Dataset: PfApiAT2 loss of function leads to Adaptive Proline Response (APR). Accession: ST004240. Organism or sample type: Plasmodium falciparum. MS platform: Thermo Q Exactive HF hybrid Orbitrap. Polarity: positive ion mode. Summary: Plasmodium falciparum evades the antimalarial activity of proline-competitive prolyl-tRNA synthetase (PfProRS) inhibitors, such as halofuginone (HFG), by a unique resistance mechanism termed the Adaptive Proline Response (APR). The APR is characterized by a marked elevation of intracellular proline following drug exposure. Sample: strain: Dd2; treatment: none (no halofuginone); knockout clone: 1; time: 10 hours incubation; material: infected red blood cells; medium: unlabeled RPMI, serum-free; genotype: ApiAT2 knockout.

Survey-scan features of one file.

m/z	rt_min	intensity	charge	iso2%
158.027	0.84	3.4e6	-	-
100.076	0.85	3.7e5	-	-
250.987	0.88	8.8e5	-	-
272.969	0.88	3.3e5	-	-
158.027	0.90	3.5e6	-	-
265.003	0.90	3.7e5	-	-
100.076	0.93	4.0e5	-	-
144.982	1.02	4.2e5	-	-
223.988	1.07	3.4e5	-	-
100.076	1.09	4.3e5	-	-
100.076	1.15	4.1e5	-	-
158.027	1.17	3.5e6	-	-
369.351	1.17	3.5e5	-	-
74.096	1.18	3.7e6	-	-
74.096	1.19	3.7e6	-	-
215.978	1.19	4.8e5	-	-
196.169	1.23	1.7e6	-	-
163.133	1.23	1.6e6	-	-
114.092	1.23	4.5e5	-	-
123.081	1.23	4.3e5	-	-
107.070	1.24	2.9e5	-	-
100.076	1.24	4.1e5	-	-
158.027	1.24	3.5e6	-	-
74.096	1.25	3.3e6	-	-
364.341	1.26	4.4e5	1	-
319.284	1.26	2.7e5	-	-
336.309	1.28	2.9e5	1	-
164.092	1.30	3.0e5	1	-
74.096	1.31	2.9e6	-	-
187.225	1.32	9.0e5	-	-
230.140	1.32	5.9e5	1	-
146.081	1.33	2.8e5	-	-
158.027	1.35	3.5e6	-	-
100.076	1.35	4.2e5	-	-
74.096	1.36	3.0e6	-	-
265.003	1.37	6.1e5	1	-
74.096	1.38	2.4e6	-	-
158.027	1.41	3.4e6	-	-
250.987	1.45	1.8e6	-	-
371.162	1.45	2.7e5	-	-
114.092	1.47	3.5e5	-	-
130.159	1.47	3.8e5	-	-
424.363	1.47	2.8e5	1	-
158.027	1.48	3.5e6	-	-
130.159	1.51	4.1e5	-	-
158.027	1.52	3.4e6	-	-
214.085	1.54	2.9e5	-	-
74.096	1.55	1.3e6	-	-
99.864	1.56	3.1e5	-	-
97.197	1.56	2.9e5	-	-
118.065	1.57	4.9e5	-	-
124.087	1.58	3.6e6	-	-
758.220	1.60	6.2e5	1	56
655.492	1.60	3.7e5	-	-
766.654	1.60	3.4e5	1	-
682.596	1.61	3.3e5	1	-
684.201	1.61	9.0e5	1	43
680.580	1.61	6.3e5	1	-
641.478	1.61	4.9e5	1	-
70.951	1.62	8.0e5	-	-
678.565	1.62	3.8e5	1	-
613.446	1.62	2.7e5	-	-
610.183	1.62	1.2e6	1	42
269.226	1.62	9.7e5	1	-
627.462	1.62	4.4e5	1	-
118.065	1.63	6.5e5	-	-
666.601	1.63	6.4e5	1	-
387.288	1.63	5.3e5	-	-
668.530	1.63	4.7e5	-	-
652.586	1.63	4.5e5	1	-
71.175	1.63	4.0e5	-	-
655.569	1.63	2.9e5	-	-
73.716	1.63	8.2e5	-	-
708.509	1.63	7.1e5	1	19
676.549	1.63	3.2e5	-	-
536.165	1.64	1.3e6	1	29
682.538	1.64	9.6e5	1	-
672.560	1.64	3.4e5	1	-
664.586	1.64	2.2e6	1	-
648.555	1.64	5.7e5	1	-
671.560	1.64	4.8e5	-	-
650.570	1.64	4.5e5	1	-
691.525	1.64	4.2e5	1	-
684.554	1.65	2.8e6	1	-
605.550	1.65	2.5e6	1	10
641.511	1.65	2.5e6	1	-
656.524	1.65	1.8e6	-	-
645.543	1.65	1.8e6	1	16
70.951	1.65	1.6e6	-	-
621.545	1.65	1.5e6	1	-
70.727	1.65	1.3e6	-	-
665.510	1.65	1.2e6	1	-
73.716	1.65	9.7e5	-	-
361.273	1.65	9.3e5	1	-
263.236	1.65	9.2e5	1	-
73.394	1.65	8.6e5	-	-
327.289	1.65	7.7e5	1	-
667.527	1.65	7.7e5	-	-
669.544	1.65	7.0e5	1	-
71.063	1.65	6.3e5	-	-
287.236	1.65	5.5e5	1	-
363.288	1.65	5.5e5	1	-
630.508	1.65	5.1e5	-	-
70.839	1.65	4.8e5	-	-
71.175	1.65	4.6e5	-	-
625.519	1.65	4.5e5	-	-
285.221	1.65	4.4e5	1	-
593.513	1.65	4.4e5	1	-
325.273	1.65	3.9e5	-	-
73.827	1.65	3.8e5	-	-
73.618	1.65	3.8e5	-	-
674.570	1.65	3.7e5	1	-
591.534	1.65	3.6e5	-	-
73.505	1.65	3.5e5	-	-
70.726	1.65	3.3e5	-	-
708.554	1.65	2.9e5	-	-
76.284	1.65	2.8e5	-	-
608.524	1.65	3.4e6	1	-
601.518	1.65	2.2e6	1	-
615.496	1.65	2.1e6	1	-
680.478	1.65	2.0e6	1	12
626.571	1.65	1.5e6	1	10
575.502	1.65	1.4e6	1	-
639.496	1.65	1.2e6	1	-
624.555	1.65	1.2e6	1	-
595.529	1.65	1.1e6	1	16
584.524	1.65	1.0e6	-	-
70.503	1.65	8.4e5	-	-
654.565	1.65	5.9e5	-	-
623.561	1.65	5.3e5	-	-
613.481	1.65	4.9e5	1	-
70.950	1.65	4.6e5	-	-
652.551	1.65	4.0e5	1	-
73.170	1.65	4.0e5	-	-
627.535	1.65	3.8e5	-	-
637.481	1.65	3.7e5	-	-
70.810	1.65	3.7e5	-	-
70.615	1.65	3.3e5	-	-
680.522	1.65	3.2e5	1	-
563.373	1.65	3.0e5	-	-
70.279	1.65	2.7e5	-	-
619.529	1.65	2.2e6	1	-
335.257	1.65	8.3e5	1	-
598.540	1.65	8.0e5	1	10
591.498	1.65	5.6e5	1	-
626.534	1.65	2.8e5	-	-
657.527	1.66	7.5e5	-	-
599.503	1.66	7.2e5	1	-
606.510	1.66	5.4e5	-	-
549.487	1.66	3.5e5	1	-
311.257	1.66	9.3e5	1	-
582.508	1.66	4.8e5	-	-
359.257	1.66	4.7e5	1	-
585.527	1.66	4.5e5	-	-
614.440	1.66	3.6e5	-	-
530.357	1.66	2.8e5	-	-
479.280	1.68	3.3e6	1	6
501.322	1.68	1.3e6	1	7
515.337	1.68	1.3e6	1	-
465.264	1.68	1.3e6	1	-
70.810	1.68	7.5e5	-	-
529.353	1.68	6.5e5	-	-
72.702	1.68	5.9e5	-	-
575.283	1.68	2.7e5	-	-
468.389	1.68	4.6e5	1	-
634.648	1.68	4.3e5	1	-
419.315	1.69	3.4e5	-	-
371.314	1.70	3.9e5	-	-
392.287	1.70	2.9e6	1	-
431.234	1.70	1.1e6	1	6
545.350	1.70	6.3e5	-	-
688.497	1.70	3.6e5	-	-
71.086	1.70	2.9e5	-	-
682.361	1.71	4.3e5	-	-
509.278	1.72	3.1e6	1	7
167.034	1.72	5.5e5	-	-
377.228	1.72	3.9e5	-	-
249.184	1.72	3.6e5	-	-
378.229	1.72	8.7e5	-	-
560.385	1.72	5.6e5	1	-
144.982	1.72	3.6e5	-	-
403.232	1.73	1.4e6	1	-
429.372	1.73	2.4e6	1	-
329.160	1.73	4.5e5	1	-
361.221	1.73	4.0e5	-	-
279.158	1.73	1.5e6	1	-
150.026	1.73	5.4e5	-	-
172.115	1.73	5.0e5	-	-
413.265	1.74	8.3e5	1	-
463.377	1.74	1.7e6	1	-
364.214	1.74	1.4e6	-	-
530.442	1.74	1.1e6	1	-
529.429	1.74	6.9e5	-	-
544.421	1.74	6.8e5	-	-
484.254	1.74	6.5e5	1	-
518.405	1.74	5.4e5	1	-
251.046	1.74	5.4e5	1	-
245.138	1.74	4.5e5	-	-
526.410	1.74	4.1e5	-	-
313.143	1.74	3.7e5	-	-
